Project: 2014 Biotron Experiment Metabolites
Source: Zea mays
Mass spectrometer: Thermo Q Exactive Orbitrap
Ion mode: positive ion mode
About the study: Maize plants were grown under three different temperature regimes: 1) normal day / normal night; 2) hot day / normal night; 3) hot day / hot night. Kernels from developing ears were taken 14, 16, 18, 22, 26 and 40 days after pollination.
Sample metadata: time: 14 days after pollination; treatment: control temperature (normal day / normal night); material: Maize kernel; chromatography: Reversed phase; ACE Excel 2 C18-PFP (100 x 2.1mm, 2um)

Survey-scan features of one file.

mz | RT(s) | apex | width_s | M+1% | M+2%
574.7497 | 42 | 3.2e5 | 2 | 18 | 26
658.7124 | 42 | 2.0e5 | 2 | - | -
420.8056 | 42 | 1.8e5 | 2 | - | -
740.6736 | 42 | 1.6e5 | 2 | - | -
504.7677 | 42 | 1.4e5 | 2 | - | -
492.7853 | 42 | 1.4e5 | 2 | - | -
640.7405 | 42 | 1.1e5 | 2 | - | -
338.8422 | 42 | 1.0e5 | 2 | - | -
192.9106 | 43 | 2.7e5 | 3 | - | -
209.0094 | 43 | 1.7e5 | 2 | - | -
171.0538 | 43 | 1.7e5 | 4 | - | -
258.8999 | 43 | 1.5e5 | 3 | - | -
510.7841 | 43 | 1.3e5 | 2 | - | -
426.8234 | 43 | 1.1e5 | 2 | - | -
190.9127 | 43 | 1.7e6 | 3 | - | -
442.7972 | 43 | 1.0e6 | 2 | 7 | 34
223.0252 | 43 | 9.9e5 | 3 | - | -
526.7581 | 43 | 9.5e5 | 2 | 10 | 44
626.6951 | 43 | 7.5e5 | 2 | 9 | 58
79.9907 | 43 | 5.9e5 | 4 | - | -
546.7283 | 43 | 4.9e5 | 2 | - | -
390.9477 | 43 | 3.4e5 | 2 | - | -
306.9867 | 43 | 3.1e5 | 3 | - | -
610.7211 | 43 | 3.0e5 | 2 | - | -
712.6536 | 43 | 2.1e5 | 2 | - | -
612.7194 | 43 | 1.8e5 | 2 | - | -
794.6173 | 43 | 1.6e5 | 2 | - | -
796.6168 | 43 | 1.6e5 | 2 | - | -
694.6834 | 43 | 1.4e5 | 2 | - | -
630.6929 | 43 | 1.1e5 | 2 | - | -
878.5795 | 43 | 1.1e5 | 2 | - | -
778.6452 | 43 | 1.0e5 | 2 | - | -
184.1217 | 43 | 9.9e4 | 3 | - | -
294.8436 | 43 | 1.1e6 | 3 | - | -
358.8349 | 43 | 1.0e6 | 3 | 5 | 31
185.0692 | 43 | 9.2e5 | 4 | - | -
126.9215 | 43 | 5.2e5 | 3 | - | -
210.8827 | 43 | 4.8e5 | 3 | - | -
462.7674 | 43 | 3.7e5 | 3 | - | -
710.6575 | 43 | 2.7e5 | 2 | - | -
86.9096 | 43 | 1.3e5 | 5 | - | -
168.8731 | 43 | 1.3e5 | 3 | - | -
98.9964 | 43 | 1.3e5 | 5 | - | -
696.6806 | 43 | 1.2e5 | 2 | - | -
392.9457 | 43 | 1.1e5 | 2 | - | -
282.1379 | 44 | 1.5e6 | 4 | 14 | 4
84.9122 | 44 | 3.7e5 | 5 | - | -
544.8268 | 44 | 1.7e5 | 2 | - | -
220.1183 | 44 | 1.5e5 | 2 | - | -
710.7527 | 44 | 1.4e5 | 2 | - | -
225.0233 | 44 | 1.4e5 | 3 | - | -
378.8058 | 44 | 1.4e5 | 3 | - | -
794.7134 | 44 | 1.1e5 | 2 | - | -
380.7756 | 44 | 1.8e6 | 2 | - | -
374.9048 | 44 | 1.1e6 | 2 | 8 | 20
464.7387 | 44 | 7.1e5 | 2 | - | -
298.8116 | 44 | 7.1e5 | 2 | - | -
458.8671 | 44 | 7.0e5 | 2 | 7 | 22
382.7742 | 44 | 5.7e5 | 2 | - | -
548.6985 | 44 | 5.5e5 | 1 | - | -
466.7361 | 44 | 3.5e5 | 2 | - | -
364.8011 | 44 | 3.4e5 | 2 | - | -
632.6606 | 44 | 2.9e5 | 2 | - | -
550.6974 | 44 | 2.7e5 | 2 | - | -
634.6588 | 44 | 2.4e5 | 1 | - | -
716.6211 | 44 | 2.2e5 | 2 | - | -
448.7633 | 44 | 2.2e5 | 2 | - | -
420.9112 | 44 | 1.9e5 | 2 | - | -
626.7895 | 44 | 1.8e5 | 2 | - | -
718.6207 | 44 | 1.8e5 | 1 | - | -
800.5825 | 44 | 1.3e5 | 1 | - | -
418.7314 | 44 | 1.3e5 | 1 | - | -
532.7258 | 44 | 1.3e5 | 1 | - | -
285.9926 | 44 | 1.2e5 | 3 | - | -
802.5810 | 44 | 1.0e5 | 1 | - | -
410.7945 | 44 | 9.9e4 | 2 | - | -
202.0306 | 44 | 1.2e6 | 3 | 9 | 6
349.8855 | 44 | 6.7e5 | 2 | - | -
280.8192 | 44 | 4.1e5 | 2 | - | -
280.8403 | 44 | 3.7e5 | 2 | - | -
433.8472 | 44 | 2.2e5 | 2 | - | -
315.9503 | 44 | 2.2e5 | 2 | - | -
432.7479 | 44 | 2.1e5 | 2 | - | -
351.8829 | 44 | 2.0e5 | 2 | - | -
517.8083 | 44 | 1.7e5 | 2 | - | -
267.9216 | 44 | 1.7e5 | 2 | - | -
319.8749 | 44 | 1.6e5 | 2 | - | -
235.9129 | 44 | 1.5e5 | 2 | - | -
601.7694 | 44 | 1.4e5 | 2 | - | -
326.8331 | 44 | 1.4e5 | 2 | - | -
216.8486 | 44 | 1.3e5 | 2 | - | -
366.7993 | 44 | 1.1e5 | 2 | - | -
470.7039 | 44 | 1.1e5 | 1 | - | -
435.8445 | 44 | 1.1e5 | 1 | - | -
151.9516 | 45 | 1.7e6 | 2 | - | -
265.9237 | 45 | 9.0e5 | 2 | - | -
231.9894 | 45 | 8.6e5 | 2 | - | -
196.8787 | 45 | 8.0e5 | 3 | - | -
218.0430 | 45 | 6.3e5 | 3 | - | -
348.7851 | 45 | 5.3e5 | 2 | - | -
292.9346 | 45 | 4.4e5 | 2 | - | -
127.1237 | 45 | 4.1e5 | 2 | - | -
153.9499 | 45 | 2.5e5 | 2 | - | -
355.8507 | 45 | 2.4e5 | 1 | - | -
165.0740 | 45 | 2.0e5 | 3 | - | -
282.8172 | 45 | 1.9e5 | 2 | - | -
510.8393 | 45 | 1.7e5 | 2 | - | -
350.7827 | 45 | 1.5e5 | 2 | - | -
439.8123 | 45 | 1.5e5 | 1 | - | -
333.9108 | 45 | 1.4e5 | 2 | - | -
286.8891 | 45 | 1.2e5 | 2 | - | -
233.9873 | 45 | 1.1e5 | 1 | - | -
198.8767 | 45 | 1.1e5 | 2 | - | -
112.8965 | 45 | 1.8e6 | 2 | - | -
251.0310 | 45 | 7.0e5 | 1 | - | -
247.9132 | 45 | 5.3e5 | 2 | - | -
114.8934 | 45 | 4.8e5 | 2 | - | -
165.9884 | 45 | 2.7e5 | 2 | - | -
317.8952 | 45 | 2.3e5 | 1 | - | -
331.8744 | 45 | 2.2e5 | 2 | - | -
131.1297 | 45 | 2.0e5 | 2 | - | -
293.9190 | 45 | 2.0e5 | 2 | - | -
217.9391 | 45 | 1.3e5 | 2 | - | -
286.7851 | 45 | 1.3e5 | 1 | - | -
294.9325 | 45 | 1.1e5 | 1 | - | -
211.9812 | 45 | 1.0e5 | 2 | - | -
176.8948 | 45 | 1.7e6 | 3 | - | -
338.1865 | 45 | 8.5e5 | 1 | - | -
144.0063 | 45 | 2.7e5 | 2 | - | -
383.8456 | 45 | 2.6e5 | 2 | - | -
179.9830 | 45 | 2.1e5 | 3 | - | -
184.9702 | 45 | 1.9e5 | 2 | - | -
306.9499 | 45 | 1.6e5 | 2 | - | -
344.9059 | 45 | 1.5e5 | 2 | - | -
358.1021 | 45 | 1.5e5 | 3 | - | -
128.0326 | 45 | 1.2e5 | 2 | - | -
202.9808 | 45 | 1.2e5 | 2 | - | -
249.9112 | 45 | 1.2e5 | 2 | - | -
124.0376 | 45 | 1.1e5 | 2 | - | -
474.8821 | 45 | 1.1e5 | 2 | - | -
207.9863 | 45 | 9.8e4 | 2 | - | -
165.9672 | 46 | 1.6e6 | 2 | - | -
310.8290 | 46 | 1.3e6 | 3 | - | -
158.9225 | 46 | 7.2e5 | 4 | - | -
472.8837 | 46 | 6.7e5 | 3 | - | -
345.8901 | 46 | 6.7e5 | 2 | - | -
234.1817 | 46 | 3.9e5 | 4 | 12 | -
312.8276 | 46 | 2.9e5 | 3 | - | -
294.8556 | 46 | 2.6e5 | 3 | - | -
167.9654 | 46 | 2.6e5 | 2 | - | -
278.0641 | 46 | 2.4e5 | 3 | - | -
192.9992 | 46 | 2.3e5 | 3 | - | -
446.7633 | 46 | 2.1e5 | 3 | - | -
306.9389 | 46 | 2.1e5 | 2 | - | -
596.9797 | 46 | 2.1e5 | 3 | - | -
456.9092 | 46 | 1.5e5 | 2 | - | -
292.1984 | 46 | 1.5e5 | 1 | - | -
347.8875 | 46 | 1.5e5 | 1 | - | -
570.8591 | 46 | 1.4e5 | 2 | - | -
507.9437 | 46 | 1.4e5 | 1 | - | -
366.9597 | 46 | 1.3e5 | 2 | - | -
608.8145 | 46 | 1.3e5 | 2 | - | -
389.0251 | 46 | 1.2e5 | 2 | - | -
300.8687 | 46 | 1.2e5 | 3 | - | -
307.9343 | 46 | 1.1e5 | 2 | - | -
196.0823 | 46 | 1.1e5 | 2 | - | -
158.0930 | 46 | 1.1e5 | 1 | - | -
176.1169 | 46 | 9.0e5 | 3 | - | -
320.1458 | 46 | 7.4e5 | 7 | 14 | -
210.9776 | 46 | 6.7e5 | 3 | - | -
155.0431 | 46 | 5.5e5 | 2 | - | -
110.0720 | 46 | 5.2e5 | 3 | - | -
248.9335 | 46 | 5.1e5 | 3 | - | -
434.9281 | 46 | 4.4e5 | 3 | - | -
320.9752 | 46 | 4.2e5 | 3 | - | -
87.0563 | 46 | 3.9e5 | 3 | - | -
302.9886 | 46 | 2.6e5 | 3 | - | -
329.9161 | 46 | 2.3e5 | 2 | - | -
329.0041 | 46 | 2.2e5 | 3 | - | -
301.0172 | 46 | 2.2e5 | 2 | - | -
207.0062 | 46 | 1.8e5 | 2 | - | -
272.8733 | 46 | 1.8e5 | 2 | - | -
149.9933 | 46 | 1.7e5 | 2 | - | -
224.0768 | 46 | 1.6e5 | 3 | - | -
398.8461 | 46 | 1.5e5 | 2 | - | -
304.1511 | 46 | 1.4e5 | 2 | - | -
157.0746 | 46 | 1.3e5 | 2 | - | -
70.0656 | 46 | 1.1e5 | 1 | - | -
241.0089 | 46 | 1.1e5 | 2 | - | -
107.0477 | 46 | 1.0e5 | 2 | - | -
136.9405 | 46 | 1.0e5 | 3 | - | -
110.0278 | 46 | 6.7e5 | 3 | - | -
283.0192 | 46 | 5.7e5 | 7 | - | -
366.0801 | 46 | 4.7e5 | 2 | - | -
268.9832 | 46 | 4.4e5 | 4 | - | -
256.9828 | 46 | 3.7e5 | 2 | - | -
128.0114 | 46 | 3.1e5 | 3 | - | -
131.5429 | 46 | 3.0e5 | 4 | - | -
150.0764 | 46 | 2.5e5 | 6 | - | -
393.0915 | 46 | 2.3e5 | 2 | - | -
